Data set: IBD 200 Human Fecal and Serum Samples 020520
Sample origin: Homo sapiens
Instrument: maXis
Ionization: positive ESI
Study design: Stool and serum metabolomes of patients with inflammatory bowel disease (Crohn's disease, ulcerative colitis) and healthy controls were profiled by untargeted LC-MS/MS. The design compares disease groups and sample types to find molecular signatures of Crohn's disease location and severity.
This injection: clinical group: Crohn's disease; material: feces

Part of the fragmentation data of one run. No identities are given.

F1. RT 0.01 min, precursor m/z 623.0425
mz = { 540.005,477.990,558.016,475.994,393.968,455.988,415.973,413.975,541.007,331.955,351.963,457.984 };
relInt = { 100,32,30,16,15,13,12,12,10,8,7,6 };

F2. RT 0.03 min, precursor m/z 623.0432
mz = { 540.006,477.988,558.018,475.992,455.987,393.970,415.972,541.007,413.978,331.954,351.958,353.955,289.943 };
relInt = { 100,38,32,17,16,14,13,13,11,9,8,5,5 };

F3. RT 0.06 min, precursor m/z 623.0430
mz = { 540.005,477.988,558.017,475.993,393.971,455.988,415.973,541.008,413.975,331.955,351.957,289.942 };
relInt = { 100,39,28,22,18,18,11,11,10,7,6,6 };

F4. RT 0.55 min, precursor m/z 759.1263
mz = { 622.028,121.064,138.090,623.033,122.067,624.033,139.094 };
relInt = { 100,38,21,14,3,3,2 };

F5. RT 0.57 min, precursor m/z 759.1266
mz = { 622.029,121.064,138.090,623.032,122.067,624.036,139.093 };
relInt = { 100,37,22,15,3,2,2 };

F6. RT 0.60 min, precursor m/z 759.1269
mz = { 622.029,121.064,138.090,623.031,122.067,139.094,624.034 };
relInt = { 100,35,21,13,4,2,2 };

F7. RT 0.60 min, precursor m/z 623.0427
mz = { 540.006,477.989,558.018,475.994,393.970,455.987,541.008,413.976,415.973,331.951,351.961,478.989 };
relInt = { 100,36,28,20,17,16,13,12,11,8,6,6 };

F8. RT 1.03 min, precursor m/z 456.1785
mz = { 390.209,279.180,438.157,263.148,391.215,312.160,371.108,249.175,331.208,372.198,192.085 };
relInt = { 100,77,42,30,28,22,22,22,22,21,20 };

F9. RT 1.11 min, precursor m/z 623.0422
mz = { 540.007,477.988,558.018,475.992,393.968,455.988,541.012,415.969,351.960,331.953,413.977,457.981,478.987 };
relInt = { 100,34,28,18,14,14,14,13,8,8,7,6,5 };

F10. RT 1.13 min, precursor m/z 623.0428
mz = { 540.006,477.990,558.017,455.987,475.993,393.968,415.973,413.976,541.008,351.961,331.951,457.981,478.986,289.941,353.957 };
relInt = { 100,36,34,20,19,18,16,13,12,8,7,7,6,6,6 };

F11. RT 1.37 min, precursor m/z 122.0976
mz = { 77.038,103.053,105.044,105.069,79.055,78.040,95.047,104.056,74.014,102.045 };
relInt = { 100,38,31,24,19,17,11,6,5,5 };

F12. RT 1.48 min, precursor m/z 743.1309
mz = { 622.028,105.069,122.095,623.033,624.035,644.011,540.005,123.098,645.015,106.074 };
relInt = { 100,25,20,13,4,3,2,2,1,1 };

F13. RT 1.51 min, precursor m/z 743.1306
mz = { 622.030,122.096,105.070,623.035,644.008,624.027,122.058,106.071,123.100,622.973,645.020,90.977,646.018 };
relInt = { 100,30,17,12,10,4,4,3,2,1,1,1,1 };

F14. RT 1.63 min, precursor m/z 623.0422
mz = { 540.006,477.990,558.015,455.989,475.993,393.970,415.974,541.010,331.955,413.977,457.982,351.961,478.989,289.943,559.021,125.991 };
relInt = { 100,36,29,19,17,16,15,13,11,11,6,6,6,5,5,5 };

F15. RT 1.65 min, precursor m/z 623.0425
mz = { 540.006,477.989,558.016,475.992,455.987,393.970,415.972,541.006,413.975,331.953,353.956,457.982,351.958,289.943,125.990 };
relInt = { 100,37,31,22,19,18,12,12,12,8,8,8,6,5,4 };

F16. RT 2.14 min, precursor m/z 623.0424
mz = { 540.006,477.989,558.018,455.986,475.993,393.969,413.976,541.008,415.972,331.951,353.954,457.983,125.992,269.937,478.988,289.942 };
relInt = { 100,37,34,19,18,17,15,13,11,8,6,5,4,4,4,4 };

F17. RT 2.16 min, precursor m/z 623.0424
mz = { 540.008,558.017,477.988,475.994,393.969,455.986,331.951,541.009,413.977,415.971,457.987,353.953,289.943,395.963,559.021,290.925,478.985 };
relInt = { 100,36,33,19,16,14,12,12,11,10,6,6,5,4,4,4,4 };

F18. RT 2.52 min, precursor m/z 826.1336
mz = { 622.027,188.069,205.094,623.029,146.058,644.010,189.070 };
relInt = { 100,25,24,17,4,4,3 };

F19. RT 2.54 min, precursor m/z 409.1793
mz = { 120.080,159.077,263.097,187.068,121.082,146.058,200.108,136.075,103.055,217.102,70.065,166.072,262.095,217.123,142.047,141.066,188.072,139.050,228.051 };
relInt = { 100,30,20,14,9,9,8,8,8,7,7,7,6,6,6,6,6,5,5 };

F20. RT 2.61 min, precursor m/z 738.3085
mz = { 203.102,644.016,260.122,331.163,536.199,316.116,508.208,479.178,245.072,155.078,408.135,373.130,332.172,199.074,460.202,575.235,136.073,452.184,226.116,374.148,363.124,185.090 };
relInt = { 100,83,78,45,44,44,40,35,32,27,24,23,22,19,18,17,17,17,16,15,14,14 };

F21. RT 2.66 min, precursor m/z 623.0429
mz = { 540.005,558.016,477.987,393.969,475.991,415.971,455.988,541.006,413.979,331.953,351.957,235.144,478.985 };
relInt = { 100,35,34,24,18,17,15,11,11,8,6,5,5 };

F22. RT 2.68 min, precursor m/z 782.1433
mz = { 144.080,161.106,622.028,145.083,162.109,623.035,143.071 };
relInt = { 100,26,21,9,4,2,1 };

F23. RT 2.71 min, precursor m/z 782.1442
mz = { 144.079,161.106,622.029,145.083,623.038,162.109 };
relInt = { 100,33,18,13,3,3 };

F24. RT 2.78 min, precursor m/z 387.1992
mz = { 385.219,205.078,187.068,112.087,110.070,313.236,124.039,296.212,369.193,145.060,210.146,156.113,385.268,170.046,295.899,341.884,155.078,70.064,225.167,157.107,282.014,129.103 };
relInt = { 100,16,12,12,11,10,9,8,7,7,7,6,6,6,6,6,6,6,6,5,5,5 };

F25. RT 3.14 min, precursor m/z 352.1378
mz = { 189.101,162.089,231.111,190.104,174.075,120.079,172.075,160.076,214.086,188.091,84.081,232.117,136.075,137.074,192.117,289.039,332.896,147.064,186.089 };
relInt = { 100,20,16,11,7,6,6,5,4,4,4,3,3,3,3,2,2,2,2 };

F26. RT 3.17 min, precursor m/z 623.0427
mz = { 540.006,477.986,558.016,475.995,393.969,455.988,415.971,413.976,331.952,541.007,457.980,351.960,289.945,125.991 };
relInt = { 100,31,28,19,17,15,13,11,10,9,6,5,5,5 };

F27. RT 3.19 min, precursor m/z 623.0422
mz = { 540.006,558.017,477.987,475.994,455.989,415.970,413.974,393.968,541.009,331.950,289.940,351.960,559.018,329.954,478.992 };
relInt = { 100,35,33,21,20,15,14,14,9,9,6,5,5,5,4 };

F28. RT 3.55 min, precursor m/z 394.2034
mz = { 120.080,166.085,86.096,281.111,235.108,183.116,121.082,175.087,189.103,236.098,218.080,173.100,201.123,131.071,72.079,130.065,191.091,203.066 };
relInt = { 100,49,48,25,25,6,5,5,5,5,5,5,4,4,3,3,3,3 };

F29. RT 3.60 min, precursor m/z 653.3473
mz = { 120.081,507.253,243.127,463.683,651.372,244.091,229.147,72.080,337.142 };
relInt = { 100,81,76,73,73,71,69,65,62 };

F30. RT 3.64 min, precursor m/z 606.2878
mz = { 263.137,264.142,120.080,493.195,344.137,213.087,265.138,345.151,229.110,168.068,260.112,173.127,378.165,86.097,236.073,428.998,166.086,187.065 };
relInt = { 100,16,11,9,9,8,8,8,7,7,7,6,6,6,6,5,5,5 };

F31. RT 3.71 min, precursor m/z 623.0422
mz = { 540.005,477.990,558.017,475.994,393.969,455.986,413.977,541.007,331.953,415.969,351.958,559.021 };
relInt = { 100,35,30,19,15,15,12,11,10,9,6,5 };

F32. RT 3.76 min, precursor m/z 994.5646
mz = { 768.377,994.551,769.377,770.382,671.328,637.278,863.444,672.331,768.288,734.415,809.152,325.998,771.355 };
relInt = { 100,52,43,11,2,2,2,2,2,2,2,2,2 };

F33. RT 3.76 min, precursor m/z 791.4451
mz = { 449.238,272.160,343.197,450.244,626.344,201.120,608.339,284.160,591.318,520.281,273.167,265.150,609.342,509.267,266.152,173.126,451.245,167.081,267.164,344.200,367.203,788.432 };
relInt = { 100,25,20,19,18,16,16,13,11,10,9,8,8,7,7,7,7,7,5,5,5,5 };

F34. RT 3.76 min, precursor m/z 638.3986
mz = { 215.137,186.123,211.143,425.276,214.121,216.141,183.149,311.171,426.284,424.253,201.122,120.079,602.049,70.067,396.260,212.147,328.224,325.190,379.227 };
relInt = { 100,40,27,19,18,15,14,14,9,8,7,7,6,6,6,6,5,5,4 };

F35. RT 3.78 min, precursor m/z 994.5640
mz = { 768.377,769.380,770.385,671.329,771.385,421.279,735.401,227.173,863.456,672.336,379.193 };
relInt = { 100,31,7,6,3,2,2,2,1,1,1 };

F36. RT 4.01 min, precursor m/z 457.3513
mz = { 440.313,386.270,86.096,210.141,172.113,197.129,441.332,110.064,267.105,422.302,388.282,130.086 };
relInt = { 100,61,26,16,16,15,14,14,14,13,13,12 };

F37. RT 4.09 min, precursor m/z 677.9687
mz = { 302.149,303.156,70.066,240.132,177.109,159.091,608.825,205.099,89.059,84.080,636.946,671.946,203.066,503.306,505.794,317.184,136.077,600.595,630.853 };
relInt = { 100,20,14,6,6,6,5,5,4,4,4,4,4,4,4,4,4,4,4 };

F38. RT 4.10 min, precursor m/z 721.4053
mz = { 718.379,539.977,668.806,133.082,718.887,116.073,378.921 };
relInt = { 100,30,29,28,26,25,23 };

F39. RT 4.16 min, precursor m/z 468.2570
mz = { 344.171,285.159,343.164,345.175,271.146,270.133,283.143,156.075,157.080,379.321 };
relInt = { 100,24,23,17,9,8,7,6,6,5 };

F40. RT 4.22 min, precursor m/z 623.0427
mz = { 540.006,477.989,558.019,475.992,393.972,455.988,413.975,415.975,541.010,331.952,457.981,353.955,351.962 };
relInt = { 100,39,32,19,16,16,12,11,10,9,8,6,5 };

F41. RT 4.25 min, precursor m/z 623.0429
mz = { 540.006,477.989,558.015,475.994,393.969,415.973,455.987,413.976,541.006,351.959,331.953 };
relInt = { 100,33,27,22,18,13,11,10,8,8,8 };

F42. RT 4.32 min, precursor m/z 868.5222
mz = { 866.490 };
relInt = { 100 };

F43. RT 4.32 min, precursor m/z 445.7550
mz = { 398.339,326.153,180.106 };
relInt = { 100,29,26 };

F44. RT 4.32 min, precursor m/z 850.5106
mz = { 550.158,104.106,774.757 };
relInt = { 100,51,51 };

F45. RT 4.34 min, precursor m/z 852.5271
mz = { 850.494 };
relInt = { 100 };

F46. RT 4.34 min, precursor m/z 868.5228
mz = { 868.506,868.376 };
relInt = { 100,1 };

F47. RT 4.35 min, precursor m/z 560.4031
mz = { 90.977,348.216,180.102,557.275 };
relInt = { 100,84,67,64 };

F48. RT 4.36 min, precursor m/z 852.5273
mz = { 850.494 };
relInt = { 100 };

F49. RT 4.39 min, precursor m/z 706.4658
mz = { 644.010,331.146,622.043 };
relInt = { 100,69,61 };

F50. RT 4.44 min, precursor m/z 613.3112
mz = { 365.146,366.144,490.233,491.236,325.149,321.159,367.159,313.151,343.162,202.082,446.244,301.159,569.312,610.359,190.085 };
relInt = { 100,20,18,14,13,12,11,10,10,9,6,6,5,5,5 };

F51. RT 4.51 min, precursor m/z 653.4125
mz = { 204.085,138.054,186.075,168.065,126.052,144.066,222.092,205.090,414.292,339.267,127.035,187.078,98.059,345.137,281.968,326.114,634.435,116.071,139.056,147.114,135.117,468.171 };
relInt = { 100,52,45,35,24,16,9,8,7,7,6,5,4,4,4,4,4,4,4,4,3,3 };

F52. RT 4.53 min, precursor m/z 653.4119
mz = { 204.086,138.054,126.053,168.064,186.076,337.257,144.064,653.407,414.305,339.267,262.136,238.140,205.091,158.078,298.136,598.378,222.101,332.218,187.080,616.403 };
relInt = { 100,48,45,33,31,12,10,9,7,6,6,6,5,5,5,5,5,5,5,5 };

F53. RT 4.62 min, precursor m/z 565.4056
mz = { 445.230,543.197,427.221,512.965,446.240,463.236,175.112,229.155,544.200,188.920,424.168 };
relInt = { 100,94,41,36,36,29,29,29,27,24,24 };

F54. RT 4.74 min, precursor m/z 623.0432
mz = { 540.006,477.990,558.016,393.969,475.996,455.988,541.008,413.975,415.973,331.955,478.984,351.961,289.945 };
relInt = { 100,35,33,19,18,16,13,12,12,10,8,6,6 };

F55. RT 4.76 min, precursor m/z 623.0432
mz = { 540.007,477.992,558.017,475.996,455.986,393.971,413.975,415.973,541.007,331.954,351.960,353.954 };
relInt = { 100,33,24,21,16,16,13,12,10,9,8,5 };

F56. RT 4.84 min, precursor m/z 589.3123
mz = { 464.218,465.223,466.228,421.235,348.207,392.195,467.239,406.212,299.141,405.204,346.192,447.214,463.211,343.169,422.239,462.208,333.181,349.207,344.166,133.085,468.236,347.196 };
relInt = { 100,92,38,26,18,17,16,15,9,9,8,8,7,7,6,6,5,5,5,4,4,4 };

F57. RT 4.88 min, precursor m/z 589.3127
mz = { 464.218,465.224,348.205,466.227,421.236,587.404,406.213,333.182,346.193,392.196,467.236,569.387,447.222,102.066,405.204,407.220,133.084,347.194,349.209,422.238,587.289,299.136 };
relInt = { 100,74,32,32,27,21,18,14,12,12,11,10,9,7,7,6,6,6,6,5,5,4 };

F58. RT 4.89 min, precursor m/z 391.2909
mz = { 353.246,335.237,185.132,133.100,145.099,371.258,227.142,173.132,229.156,119.085,197.132,147.114,105.069,135.079,157.098,107.085,259.168,211.146,199.150,209.131,159.117,175.110 };
relInt = { 100,59,43,41,38,37,36,35,34,33,32,32,31,31,30,29,27,27,27,26,25,24 };

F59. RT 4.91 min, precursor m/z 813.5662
mz = { 389.269,371.258,407.278,390.271,353.248,372.259,408.283,354.254,335.235,391.273,373.271,355.256,409.291,325.255,336.240,283.207,371.202 };
relInt = { 100,66,47,26,23,15,14,7,4,3,3,2,2,2,2,1,1 };

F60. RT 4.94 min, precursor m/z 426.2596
mz = { 353.247,371.256,355.266,373.270,356.262,372.255,261.184,90.976,247.171,338.255,374.271,80.949 };
relInt = { 100,86,53,51,48,35,32,29,27,27,23,21 };
